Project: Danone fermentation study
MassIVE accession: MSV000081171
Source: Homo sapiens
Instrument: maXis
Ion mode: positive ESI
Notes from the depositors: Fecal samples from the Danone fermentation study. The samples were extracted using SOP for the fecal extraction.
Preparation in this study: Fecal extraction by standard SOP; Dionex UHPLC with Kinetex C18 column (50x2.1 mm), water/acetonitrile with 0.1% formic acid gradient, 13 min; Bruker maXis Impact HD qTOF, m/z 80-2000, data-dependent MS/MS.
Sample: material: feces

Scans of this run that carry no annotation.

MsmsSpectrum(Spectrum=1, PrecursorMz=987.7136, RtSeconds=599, moz=[87.042, 117.089, 175.134, 233.169, 447.291, 505.339, 561.361, 563.376, 621.417, 679.456, 737.503, 738.495, 795.547, 853.590, 854.589, 969.669, 984.216, 984.717, 985.232, 985.731, 986.196, 987.715], RelativeIntensity=[60, 80, 72, 55, 69, 97, 42, 107, 117, 115, 137, 67, 116, 68, 71, 51, 67, 90, 146, 84, 188, 999])

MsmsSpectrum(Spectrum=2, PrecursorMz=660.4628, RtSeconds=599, moz=[81.029, 87.042, 117.091, 157.119, 175.133, 215.141, 233.171, 247.825, 273.186, 331.208, 389.251, 438.288, 447.294, 467.308, 496.330, 505.330, 563.374, 621.424, 657.436, 657.771, 658.117, 658.437], RelativeIntensity=[245, 245, 309, 297, 222, 401, 320, 222, 408, 222, 276, 372, 585, 420, 247, 251, 468, 265, 991, 999, 537, 426])

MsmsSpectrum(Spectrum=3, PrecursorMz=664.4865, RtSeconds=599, moz=[81.030, 117.090, 175.133, 186.124, 215.145, 233.173, 247.827, 267.180, 305.870, 313.197, 325.222, 389.249, 409.265, 438.289, 445.279, 447.292, 467.309, 496.324, 505.336, 563.371, 621.415, 622.424], RelativeIntensity=[777, 999, 646, 405, 457, 503, 536, 345, 307, 299, 486, 650, 594, 671, 305, 700, 384, 494, 671, 540, 619, 338])

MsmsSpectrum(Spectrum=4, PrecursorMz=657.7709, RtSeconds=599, moz=[81.029, 87.041, 99.079, 117.089, 157.102, 175.133, 186.122, 215.143, 228.815, 233.171, 244.165, 247.828, 267.177, 286.865, 380.245, 389.256, 438.285, 445.277, 505.334, 525.351, 621.423, 657.775], RelativeIntensity=[315, 168, 494, 562, 168, 306, 386, 275, 158, 249, 242, 257, 241, 220, 185, 209, 323, 193, 169, 196, 168, 999])

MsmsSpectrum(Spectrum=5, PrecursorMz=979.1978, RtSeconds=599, moz=[87.044, 117.090, 157.121, 175.130, 233.175, 234.178, 244.170, 273.186, 331.234, 389.271, 505.353, 621.432, 679.454, 737.510, 853.572, 952.171, 970.686, 974.652, 975.166, 975.668, 976.167, 976.679], RelativeIntensity=[94, 192, 102, 189, 189, 86, 125, 165, 96, 132, 89, 106, 95, 103, 107, 98, 85, 370, 999, 543, 290, 108])

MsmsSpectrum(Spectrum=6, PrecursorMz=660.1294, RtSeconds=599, moz=[81.030, 99.079, 115.074, 117.091, 175.129, 186.122, 247.829, 248.164, 267.174, 273.181, 302.207, 380.248, 389.255, 409.263, 447.291, 467.307, 496.329, 621.416, 657.437, 657.775, 658.109, 658.437], RelativeIntensity=[356, 335, 282, 650, 239, 558, 446, 294, 298, 293, 347, 289, 365, 321, 273, 325, 331, 265, 860, 999, 710, 441])

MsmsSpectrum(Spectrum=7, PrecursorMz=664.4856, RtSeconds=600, moz=[81.030, 99.079, 117.090, 175.134, 186.123, 244.169, 247.827, 267.180, 273.184, 305.873, 313.195, 331.209, 389.254, 409.267, 438.286, 447.295, 467.309, 496.334, 505.336, 563.376, 621.419, 661.457], RelativeIntensity=[290, 268, 727, 493, 309, 338, 295, 646, 484, 312, 271, 315, 360, 441, 316, 616, 298, 379, 493, 999, 544, 318])

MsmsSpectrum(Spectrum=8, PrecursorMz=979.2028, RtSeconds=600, moz=[87.045, 99.078, 117.091, 157.121, 175.132, 186.120, 233.175, 244.164, 302.203, 331.224, 447.293, 476.328, 563.371, 621.417, 679.472, 737.491, 795.553, 911.625, 974.652, 975.163, 975.677, 976.171], RelativeIntensity=[126, 192, 433, 236, 244, 139, 156, 118, 138, 166, 119, 113, 124, 124, 190, 124, 141, 121, 428, 999, 684, 261])

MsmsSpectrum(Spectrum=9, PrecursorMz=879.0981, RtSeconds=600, moz=[99.078, 157.119, 235.161, 329.199, 365.129, 496.846, 612.906, 668.444, 792.571, 849.530, 855.589, 856.102, 858.078, 874.613, 875.106, 875.582, 875.670, 876.110, 876.618, 877.103, 877.541, 879.095], RelativeIntensity=[60, 48, 64, 49, 72, 41, 42, 41, 47, 43, 48, 86, 84, 60, 77, 51, 71, 225, 229, 85, 63, 999])

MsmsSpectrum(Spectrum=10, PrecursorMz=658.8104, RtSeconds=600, moz=[81.030, 87.042, 117.090, 157.123, 175.135, 186.125, 233.172, 247.829, 273.187, 313.198, 331.210, 351.229, 389.254, 438.289, 447.286, 467.316, 467.808, 496.332, 496.834, 505.339, 554.869, 563.380], RelativeIntensity=[560, 721, 999, 550, 550, 527, 547, 721, 721, 426, 671, 396, 501, 484, 763, 452, 484, 632, 488, 448, 426, 488])

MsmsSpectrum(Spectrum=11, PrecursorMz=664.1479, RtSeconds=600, moz=[99.079, 117.089, 175.131, 186.124, 215.142, 244.165, 247.828, 267.177, 273.188, 305.870, 325.218, 380.246, 389.248, 409.270, 438.285, 438.792, 447.291, 496.330, 505.335, 563.375, 621.418, 660.465], RelativeIntensity=[590, 999, 504, 582, 359, 504, 509, 497, 660, 368, 533, 371, 441, 619, 429, 392, 621, 393, 487, 458, 601, 367])

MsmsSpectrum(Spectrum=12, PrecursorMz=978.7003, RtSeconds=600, moz=[87.042, 117.089, 175.132, 215.145, 233.173, 273.187, 293.195, 302.208, 389.255, 447.292, 505.337, 563.383, 621.424, 679.458, 737.495, 853.597, 911.637, 969.693, 974.660, 975.165, 975.668, 976.164], RelativeIntensity=[164, 397, 216, 152, 163, 218, 134, 182, 280, 192, 134, 169, 145, 268, 188, 145, 164, 129, 942, 999, 556, 325])

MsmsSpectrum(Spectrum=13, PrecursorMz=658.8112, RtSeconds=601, moz=[81.029, 99.078, 117.089, 175.132, 186.124, 233.172, 247.831, 248.165, 267.178, 351.222, 371.242, 389.249, 409.262, 438.284, 438.784, 447.288, 467.812, 496.323, 505.332, 525.347, 563.375, 621.416], RelativeIntensity=[469, 673, 615, 664, 631, 667, 862, 563, 631, 407, 413, 999, 742, 683, 482, 478, 452, 527, 768, 403, 621, 413])

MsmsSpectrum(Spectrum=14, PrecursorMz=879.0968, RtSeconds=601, moz=[99.076, 101.093, 157.107, 226.954, 233.170, 337.106, 365.138, 667.461, 783.550, 791.542, 826.580, 834.820, 855.591, 856.106, 874.080, 875.112, 875.664, 876.112, 876.523, 876.619, 877.114, 879.098], RelativeIntensity=[47, 38, 39, 31, 31, 66, 32, 63, 32, 38, 34, 32, 64, 67, 38, 66, 79, 265, 37, 164, 146, 999])

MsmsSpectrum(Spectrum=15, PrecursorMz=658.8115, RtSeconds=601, moz=[87.042, 99.079, 101.095, 117.090, 175.133, 186.122, 215.146, 228.817, 244.165, 247.832, 273.188, 380.249, 389.247, 409.265, 438.290, 447.293, 467.312, 496.334, 505.333, 525.350, 563.375, 621.413], RelativeIntensity=[305, 613, 455, 999, 445, 410, 296, 321, 327, 761, 319, 327, 366, 361, 634, 512, 366, 422, 357, 370, 424, 315])

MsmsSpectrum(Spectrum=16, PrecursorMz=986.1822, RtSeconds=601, moz=[87.043, 99.077, 117.090, 331.226, 447.294, 505.336, 561.365, 563.380, 621.422, 679.458, 680.458, 737.507, 738.517, 795.548, 796.542, 853.589, 854.595, 911.623, 965.652, 966.162, 969.683, 986.190], RelativeIntensity=[787, 303, 693, 299, 577, 644, 324, 810, 586, 815, 287, 999, 315, 966, 586, 899, 315, 455, 397, 450, 450, 698])

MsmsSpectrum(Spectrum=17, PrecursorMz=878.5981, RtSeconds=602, moz=[87.043, 99.078, 215.160, 217.105, 233.167, 778.572, 784.199, 843.569, 855.586, 874.112, 874.602, 875.129, 875.247, 875.596, 875.697, 875.842, 876.112, 876.284, 876.406, 876.613, 877.035, 878.595], RelativeIntensity=[48, 62, 59, 44, 52, 40, 75, 46, 79, 46, 105, 107, 44, 60, 43, 43, 118, 48, 45, 177, 41, 999])

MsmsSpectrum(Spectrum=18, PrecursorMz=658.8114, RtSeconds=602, moz=[81.029, 115.073, 117.089, 157.121, 175.135, 186.123, 215.143, 233.175, 247.830, 267.178, 273.187, 286.859, 380.246, 389.253, 409.264, 409.772, 438.289, 447.294, 467.310, 496.330, 505.337, 563.378], RelativeIntensity=[585, 388, 911, 386, 510, 569, 531, 430, 683, 536, 466, 411, 895, 500, 795, 481, 815, 585, 999, 440, 699, 525])

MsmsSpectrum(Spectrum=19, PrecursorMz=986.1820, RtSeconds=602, moz=[87.043, 115.073, 117.089, 175.132, 313.197, 389.251, 447.297, 505.334, 563.379, 621.415, 622.422, 679.466, 737.506, 738.505, 795.545, 796.549, 853.580, 854.595, 911.628, 966.159, 966.665, 986.187], RelativeIntensity=[503, 259, 293, 406, 247, 436, 455, 470, 639, 730, 290, 642, 575, 324, 875, 303, 480, 285, 480, 552, 359, 999])

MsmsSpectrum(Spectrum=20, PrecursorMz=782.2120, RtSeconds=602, moz=[87.043, 117.090, 157.103, 157.121, 175.132, 233.175, 255.229, 306.203, 313.198, 331.209, 409.270, 438.782, 467.314, 467.812, 525.351, 554.866, 621.418, 679.458, 737.503, 779.505, 780.545, 782.222], RelativeIntensity=[323, 378, 269, 223, 365, 230, 300, 223, 291, 219, 407, 334, 385, 254, 260, 221, 273, 308, 297, 348, 293, 999])

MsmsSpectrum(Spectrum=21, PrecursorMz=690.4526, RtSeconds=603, moz=[118.970, 255.229, 285.211, 365.131, 666.768, 667.147, 667.460, 667.786, 668.125, 668.375, 668.456, 668.944, 679.707, 686.430, 686.808, 687.138, 687.466, 687.800, 688.116, 688.452, 688.805, 690.451], RelativeIntensity=[66, 220, 66, 112, 102, 77, 613, 999, 609, 73, 339, 73, 77, 80, 327, 257, 395, 179, 83, 87, 107, 140])

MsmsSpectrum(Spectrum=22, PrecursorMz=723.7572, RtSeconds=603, moz=[87.042, 117.089, 175.131, 471.318, 551.328, 637.657, 667.093, 667.453, 667.791, 668.128, 668.464, 668.795, 685.434, 686.442, 719.834, 719.988, 720.477, 720.611, 720.818, 721.390, 721.493, 721.574], RelativeIntensity=[231, 175, 115, 115, 108, 125, 150, 849, 884, 461, 431, 182, 999, 321, 136, 108, 143, 614, 108, 108, 258, 376])

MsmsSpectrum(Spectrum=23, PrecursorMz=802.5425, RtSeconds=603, moz=[81.029, 175.110, 175.127, 296.182, 329.201, 337.101, 668.132, 679.463, 714.456, 770.580, 783.867, 784.191, 798.229, 798.533, 799.045, 799.213, 799.511, 799.633, 800.490, 800.542, 800.885, 802.540], RelativeIntensity=[207, 143, 134, 110, 119, 177, 116, 128, 122, 116, 204, 225, 152, 116, 195, 164, 128, 134, 225, 411, 478, 999])

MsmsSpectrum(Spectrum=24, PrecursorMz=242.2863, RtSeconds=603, moz=[85.102, 106.020, 133.978, 169.168, 172.975, 179.980, 182.901, 210.892, 242.284], RelativeIntensity=[37, 41, 41, 51, 29, 25, 34, 34, 999])

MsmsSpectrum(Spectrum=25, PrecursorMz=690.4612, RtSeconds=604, moz=[101.069, 117.089, 255.232, 313.196, 438.285, 643.436, 659.419, 662.457, 666.763, 667.456, 667.670, 667.791, 668.126, 668.453, 668.789, 669.047, 680.877, 686.796, 687.142, 687.471, 688.001, 688.512], RelativeIntensity=[96, 150, 137, 99, 74, 80, 83, 80, 76, 365, 74, 999, 650, 257, 146, 76, 76, 128, 372, 249, 112, 116])

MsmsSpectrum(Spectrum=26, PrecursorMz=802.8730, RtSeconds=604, moz=[87.044, 117.089, 203.130, 337.102, 544.365, 667.441, 667.785, 751.789, 783.539, 783.856, 784.212, 796.553, 799.234, 799.516, 799.573, 799.678, 800.112, 800.394, 800.573, 800.900, 801.224, 802.880], RelativeIntensity=[517, 241, 136, 87, 113, 146, 259, 118, 193, 203, 164, 87, 190, 89, 164, 99, 93, 99, 231, 521, 411, 999])

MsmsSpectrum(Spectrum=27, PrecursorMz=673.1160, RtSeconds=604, moz=[81.072, 87.043, 267.156, 291.180, 302.202, 337.101, 365.138, 366.133, 579.339, 582.886, 641.464, 668.784, 669.127, 669.473, 669.799, 669.931, 670.350, 670.443, 670.963, 671.450, 671.523, 673.123], RelativeIntensity=[158, 434, 162, 158, 230, 264, 385, 211, 185, 162, 185, 166, 407, 547, 279, 471, 196, 999, 626, 370, 370, 962])

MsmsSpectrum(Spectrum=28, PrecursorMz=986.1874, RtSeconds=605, moz=[87.042, 99.080, 117.089, 175.132, 389.254, 447.295, 505.334, 563.378, 621.421, 622.419, 679.463, 737.502, 795.547, 796.550, 853.586, 911.631, 965.658, 966.162, 969.672, 983.716, 984.203, 986.186], RelativeIntensity=[414, 277, 381, 286, 180, 227, 290, 384, 351, 170, 304, 341, 331, 143, 255, 252, 216, 240, 208, 183, 226, 999])

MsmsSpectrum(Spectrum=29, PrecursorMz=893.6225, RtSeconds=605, moz=[81.030, 186.128, 264.178, 386.069, 469.308, 486.049, 525.276, 563.391, 615.423, 721.504, 721.634, 839.917, 841.582, 841.926, 842.261, 842.594, 850.812, 890.651, 891.142, 891.188, 891.648, 893.622], RelativeIntensity=[78, 51, 57, 56, 67, 51, 53, 64, 64, 53, 71, 90, 102, 54, 59, 74, 65, 54, 81, 87, 203, 999])

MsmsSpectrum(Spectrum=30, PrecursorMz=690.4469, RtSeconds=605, moz=[117.089, 257.156, 389.273, 504.264, 644.987, 667.117, 667.457, 667.789, 668.127, 668.460, 668.792, 685.210, 685.317, 686.555, 686.797, 687.135, 687.460, 687.807, 687.989, 688.132, 688.402, 688.557], RelativeIntensity=[89, 65, 69, 63, 65, 78, 999, 910, 584, 253, 138, 65, 83, 85, 528, 769, 371, 67, 72, 81, 69, 74])

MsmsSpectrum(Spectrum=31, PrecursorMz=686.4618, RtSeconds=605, moz=[117.093, 157.118, 240.132, 271.035, 272.184, 331.716, 379.228, 380.244, 408.241, 563.376, 663.317, 666.780, 667.108, 667.463, 667.791, 668.123, 678.836, 683.464, 683.561, 684.379, 684.492, 684.819], RelativeIntensity=[226, 175, 110, 105, 100, 97, 100, 94, 110, 118, 118, 118, 108, 684, 999, 695, 102, 145, 242, 108, 175, 326])

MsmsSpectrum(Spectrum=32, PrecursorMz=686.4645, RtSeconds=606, moz=[99.082, 214.139, 243.154, 267.180, 273.121, 273.178, 308.211, 338.107, 365.135, 563.371, 616.527, 619.406, 667.455, 667.791, 668.124, 668.454, 682.792, 683.433, 683.487, 684.452, 684.487, 684.797], RelativeIntensity=[151, 138, 130, 159, 135, 184, 116, 140, 143, 132, 124, 194, 999, 907, 418, 275, 127, 124, 186, 146, 138, 200])

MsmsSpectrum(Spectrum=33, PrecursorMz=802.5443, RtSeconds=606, moz=[87.042, 115.073, 175.129, 195.152, 301.708, 313.200, 350.981, 363.218, 365.139, 445.270, 531.318, 591.362, 782.846, 783.547, 783.883, 798.956, 799.734, 800.021, 800.540, 800.644, 800.887, 802.544], RelativeIntensity=[188, 102, 136, 91, 95, 188, 93, 120, 102, 111, 95, 91, 114, 154, 241, 95, 98, 186, 431, 125, 347, 999])

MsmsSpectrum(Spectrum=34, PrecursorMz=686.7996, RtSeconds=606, moz=[101.069, 115.075, 117.087, 267.184, 273.199, 287.191, 337.099, 371.247, 418.293, 437.281, 467.298, 667.110, 667.454, 667.788, 668.127, 668.454, 668.802, 683.431, 683.455, 684.465, 684.813, 686.806], RelativeIntensity=[108, 58, 123, 63, 62, 69, 76, 69, 81, 70, 77, 66, 423, 395, 254, 116, 94, 98, 132, 91, 104, 999])

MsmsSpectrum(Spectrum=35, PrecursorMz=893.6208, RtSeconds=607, moz=[87.041, 157.124, 158.127, 258.175, 301.063, 304.704, 319.069, 526.332, 554.370, 750.174, 786.021, 797.761, 814.550, 841.563, 841.925, 843.892, 873.131, 890.654, 891.147, 891.643, 891.930, 893.624], RelativeIntensity=[56, 147, 86, 74, 53, 50, 54, 51, 62, 50, 54, 53, 77, 123, 90, 53, 93, 78, 194, 171, 68, 999])

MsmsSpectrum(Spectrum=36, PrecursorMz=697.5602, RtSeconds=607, moz=[87.040, 117.090, 165.058, 175.131, 230.170, 324.317, 337.101, 455.948, 520.854, 582.043, 661.568, 667.452, 668.114, 680.485, 694.975, 695.235, 695.497, 695.611, 695.738, 695.886, 695.990, 697.559], RelativeIntensity=[110, 149, 81, 70, 66, 60, 133, 68, 60, 61, 60, 91, 91, 58, 124, 141, 149, 75, 136, 88, 146, 999])

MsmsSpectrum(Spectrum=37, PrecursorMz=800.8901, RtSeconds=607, moz=[81.031, 87.040, 104.995, 175.134, 197.118, 296.183, 320.255, 409.271, 420.313, 499.350, 553.365, 771.489, 793.973, 796.568, 797.571, 797.625, 798.616, 798.903, 799.035, 799.241, 799.314, 800.899], RelativeIntensity=[471, 743, 296, 344, 399, 328, 424, 432, 368, 296, 344, 280, 328, 391, 823, 383, 719, 383, 368, 336, 312, 999])

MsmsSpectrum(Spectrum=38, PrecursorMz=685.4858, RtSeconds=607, moz=[99.081, 115.075, 117.088, 175.130, 244.170, 273.189, 291.858, 351.233, 366.133, 371.199, 380.253, 445.281, 467.807, 487.851, 563.373, 621.424, 661.443, 667.454, 667.795, 668.126, 668.477, 683.539], RelativeIntensity=[274, 349, 559, 242, 285, 306, 236, 355, 376, 247, 242, 236, 242, 236, 242, 392, 269, 999, 688, 236, 312, 333])

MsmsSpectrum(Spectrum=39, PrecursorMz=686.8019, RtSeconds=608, moz=[99.079, 117.090, 157.122, 186.124, 215.153, 272.182, 305.198, 409.274, 447.280, 496.280, 505.334, 621.425, 667.462, 667.789, 668.122, 679.478, 683.533, 684.449, 684.490, 684.822, 685.152, 686.806], RelativeIntensity=[107, 182, 72, 120, 126, 96, 86, 90, 75, 96, 131, 105, 331, 393, 184, 99, 78, 92, 163, 157, 235, 999])

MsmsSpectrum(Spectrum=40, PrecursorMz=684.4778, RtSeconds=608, moz=[81.031, 87.043, 117.089, 233.178, 247.832, 267.179, 272.178, 273.187, 305.202, 338.101, 365.126, 366.138, 367.148, 429.292, 487.671, 623.459, 667.463, 680.802, 681.466, 681.556, 682.255, 682.564], RelativeIntensity=[383, 649, 999, 324, 409, 344, 376, 370, 460, 811, 396, 759, 649, 460, 331, 389, 830, 578, 629, 376, 350, 519])

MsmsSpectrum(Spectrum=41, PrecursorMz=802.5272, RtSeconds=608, moz=[81.028, 87.040, 115.075, 115.110, 233.076, 258.170, 394.240, 471.338, 667.462, 668.118, 783.889, 784.199, 798.560, 798.784, 799.243, 799.428, 799.471, 799.527, 799.634, 799.915, 800.551, 800.893], RelativeIntensity=[198, 318, 166, 129, 137, 146, 137, 123, 137, 175, 158, 278, 140, 135, 178, 146, 178, 132, 180, 238, 544, 999])

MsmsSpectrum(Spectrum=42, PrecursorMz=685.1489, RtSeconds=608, moz=[115.074, 117.091, 175.134, 215.138, 233.179, 267.183, 272.178, 305.871, 365.129, 402.938, 467.310, 505.327, 663.616, 667.449, 667.785, 668.122, 679.466, 682.111, 683.160, 683.482, 683.532], RelativeIntensity=[689, 771, 462, 327, 304, 409, 333, 380, 491, 391, 374, 467, 362, 999, 467, 397, 537, 374, 362, 613, 368])

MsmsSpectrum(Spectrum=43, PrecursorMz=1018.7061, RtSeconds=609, moz=[122.926, 157.120, 337.106, 365.136, 585.384, 902.635, 910.617, 931.148, 965.629, 970.685, 988.658, 989.690, 990.184, 990.685, 991.196, 1015.134, 1015.225, 1015.713, 1016.208, 1016.638, 1016.718, 1018.701], RelativeIntensity=[59, 56, 81, 73, 81, 86, 62, 94, 61, 91, 67, 175, 143, 225, 80, 57, 118, 105, 414, 62, 147, 999])

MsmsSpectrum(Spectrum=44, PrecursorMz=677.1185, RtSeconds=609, moz=[81.028, 87.042, 175.135, 185.118, 233.172, 272.186, 331.212, 337.103, 338.103, 365.136, 366.139, 389.244, 408.260, 475.288, 533.329, 663.432, 673.452, 673.530, 674.475, 675.438, 675.509, 677.119], RelativeIntensity=[31, 48, 47, 24, 31, 24, 28, 460, 116, 999, 134, 31, 22, 24, 22, 22, 32, 27, 38, 33, 54, 146])

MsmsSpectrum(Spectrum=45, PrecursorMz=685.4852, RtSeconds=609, moz=[81.029, 87.042, 117.090, 157.119, 175.130, 186.125, 233.180, 247.832, 273.191, 306.202, 360.256, 383.260, 390.267, 447.291, 494.361, 505.339, 525.369, 561.364, 667.451, 667.798, 679.459, 683.942], RelativeIntensity=[532, 935, 918, 588, 491, 645, 926, 604, 805, 524, 524, 797, 564, 596, 515, 669, 475, 491, 749, 870, 999, 701])

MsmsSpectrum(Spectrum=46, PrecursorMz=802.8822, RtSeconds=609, moz=[81.030, 87.042, 88.047, 101.094, 117.092, 200.121, 203.127, 302.209, 429.266, 667.450, 768.177, 783.544, 784.213, 799.244, 799.560, 799.628, 800.277, 800.553, 800.629, 800.890, 801.225, 802.877], RelativeIntensity=[116, 179, 76, 61, 62, 84, 59, 70, 61, 67, 62, 153, 98, 64, 86, 179, 98, 248, 81, 330, 357, 999])

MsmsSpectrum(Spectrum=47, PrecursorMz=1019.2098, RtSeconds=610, moz=[87.041, 101.070, 117.090, 233.171, 273.195, 503.328, 679.449, 853.596, 860.594, 911.633, 989.691, 990.194, 990.706, 1008.736, 1014.523, 1014.723, 1015.724, 1016.225, 1016.750, 1017.223, 1017.699, 1019.215], RelativeIntensity=[88, 55, 45, 51, 45, 44, 61, 43, 44, 41, 110, 88, 84, 51, 40, 70, 112, 151, 118, 78, 552, 999])

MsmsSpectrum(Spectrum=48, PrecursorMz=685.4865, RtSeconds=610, moz=[87.042, 99.080, 117.089, 175.130, 233.175, 244.165, 267.182, 273.186, 322.225, 331.229, 409.272, 447.291, 503.315, 621.410, 667.464, 679.471, 679.801, 681.780, 682.102, 683.438, 683.517, 683.931], RelativeIntensity=[282, 437, 999, 475, 471, 292, 245, 444, 248, 285, 450, 400, 279, 406, 369, 245, 298, 245, 239, 400, 379, 267])

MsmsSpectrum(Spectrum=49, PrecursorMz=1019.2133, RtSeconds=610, moz=[87.043, 447.290, 563.366, 564.367, 679.464, 735.489, 737.501, 932.150, 969.684, 989.688, 990.159, 990.686, 1015.215, 1015.667, 1015.720, 1016.216, 1016.609, 1016.739, 1017.242, 1017.614, 1017.700, 1019.210], RelativeIntensity=[44, 43, 53, 30, 44, 35, 55, 30, 41, 73, 34, 47, 64, 44, 88, 159, 43, 230, 146, 35, 456, 999])

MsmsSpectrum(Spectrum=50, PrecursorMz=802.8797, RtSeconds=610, moz=[87.042, 233.174, 247.829, 271.146, 295.856, 359.216, 421.289, 429.272, 467.810, 475.699, 554.374, 783.886, 784.217, 799.533, 799.633, 800.057, 800.559, 800.641, 800.891, 800.997, 801.214, 802.878], RelativeIntensity=[204, 137, 88, 74, 83, 79, 88, 78, 97, 70, 88, 164, 115, 96, 168, 92, 344, 135, 494, 81, 420, 999])

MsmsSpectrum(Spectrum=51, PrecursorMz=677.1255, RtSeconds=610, moz=[117.090, 175.130, 200.121, 267.182, 325.219, 337.104, 338.076, 338.111, 354.233, 365.037, 365.075, 365.135, 366.139, 367.137, 371.237, 380.244, 429.290, 447.288, 662.139, 674.471, 675.452, 677.127], RelativeIntensity=[37, 26, 26, 31, 30, 612, 26, 106, 25, 25, 42, 999, 182, 36, 32, 26, 25, 28, 26, 39, 46, 197])

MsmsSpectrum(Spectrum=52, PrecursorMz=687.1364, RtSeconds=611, moz=[81.030, 99.080, 117.088, 175.132, 186.125, 233.174, 244.163, 272.184, 273.186, 305.873, 445.278, 505.333, 525.338, 621.420, 667.459, 679.460, 683.946, 684.464, 684.813, 685.150, 685.436, 687.136], RelativeIntensity=[29, 48, 50, 32, 35, 23, 28, 23, 27, 39, 21, 33, 21, 34, 22, 36, 32, 32, 56, 51, 321, 999])

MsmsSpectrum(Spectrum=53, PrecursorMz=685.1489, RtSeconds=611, moz=[99.080, 115.074, 117.089, 157.100, 215.144, 233.172, 244.169, 273.187, 291.208, 305.870, 306.204, 325.221, 337.105, 429.285, 447.291, 467.320, 505.336, 561.360, 677.450, 679.474, 679.806, 685.150], RelativeIntensity=[234, 255, 424, 271, 412, 231, 274, 341, 261, 271, 341, 606, 224, 301, 602, 350, 243, 317, 323, 452, 231, 999])

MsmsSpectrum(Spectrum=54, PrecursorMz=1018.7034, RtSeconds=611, moz=[87.041, 117.090, 157.120, 224.191, 503.319, 506.334, 563.370, 564.388, 679.466, 680.460, 737.499, 795.542, 802.190, 851.604, 853.585, 969.668, 989.686, 1015.181, 1015.701, 1016.222, 1016.719, 1018.706], RelativeIntensity=[31, 26, 21, 26, 30, 21, 19, 24, 50, 22, 28, 36, 21, 20, 42, 41, 38, 28, 85, 235, 150, 999])

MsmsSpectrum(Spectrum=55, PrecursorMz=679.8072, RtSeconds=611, moz=[87.043, 117.088, 157.105, 175.131, 185.115, 215.145, 233.170, 337.103, 338.108, 365.134, 366.140, 367.145, 437.282, 447.294, 467.303, 676.795, 677.116, 677.336, 677.409, 677.448, 677.782, 678.144], RelativeIntensity=[31, 64, 43, 52, 41, 28, 37, 516, 123, 999, 289, 30, 30, 26, 38, 234, 168, 26, 158, 196, 58, 32])

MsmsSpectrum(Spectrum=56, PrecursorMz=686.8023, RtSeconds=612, moz=[81.030, 87.042, 117.088, 175.133, 186.123, 215.148, 233.171, 244.165, 267.179, 302.207, 305.871, 325.218, 331.220, 505.336, 563.377, 621.421, 667.447, 679.466, 684.468, 684.818, 685.154, 686.802], RelativeIntensity=[36, 27, 44, 40, 47, 28, 31, 27, 38, 26, 32, 29, 29, 26, 25, 39, 24, 40, 57, 25, 64, 999])

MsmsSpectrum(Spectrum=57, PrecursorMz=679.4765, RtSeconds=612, moz=[87.042, 117.090, 175.133, 186.124, 233.172, 247.831, 331.213, 337.104, 338.105, 351.219, 365.136, 366.139, 367.141, 447.299, 631.407, 675.949, 676.452, 676.783, 677.120, 677.405, 677.455, 677.793], RelativeIntensity=[34, 58, 43, 26, 39, 25, 28, 429, 83, 28, 999, 190, 25, 31, 52, 28, 74, 213, 221, 164, 150, 70])

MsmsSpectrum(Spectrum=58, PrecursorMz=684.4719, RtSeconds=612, moz=[81.028, 87.042, 117.089, 157.118, 175.130, 186.124, 247.830, 273.188, 305.868, 366.134, 380.246, 389.255, 409.264, 447.287, 467.304, 505.343, 525.344, 563.368, 621.417, 679.459, 680.468, 684.477], RelativeIntensity=[496, 570, 999, 311, 432, 291, 548, 284, 343, 271, 264, 368, 402, 447, 261, 353, 316, 254, 469, 392, 257, 343])

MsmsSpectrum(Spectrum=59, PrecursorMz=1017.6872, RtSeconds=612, moz=[81.031, 291.216, 331.209, 447.291, 505.336, 563.375, 619.394, 621.415, 679.459, 737.498, 795.546, 854.599, 995.194, 1012.562, 1013.230, 1013.759, 1014.253, 1014.726, 1015.217, 1015.631, 1015.714, 1017.695], RelativeIntensity=[57, 50, 51, 50, 47, 45, 45, 43, 66, 123, 61, 49, 66, 52, 52, 43, 76, 52, 189, 47, 221, 999])

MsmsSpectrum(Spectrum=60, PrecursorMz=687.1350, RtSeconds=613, moz=[81.030, 87.044, 99.079, 117.089, 175.133, 186.122, 244.164, 267.175, 305.873, 325.216, 363.913, 380.239, 409.269, 447.286, 467.309, 621.417, 679.458, 684.463, 684.800, 685.149, 685.435, 687.135], RelativeIntensity=[21, 25, 29, 57, 27, 35, 21, 27, 32, 27, 21, 21, 29, 24, 21, 21, 41, 26, 35, 69, 181, 999])
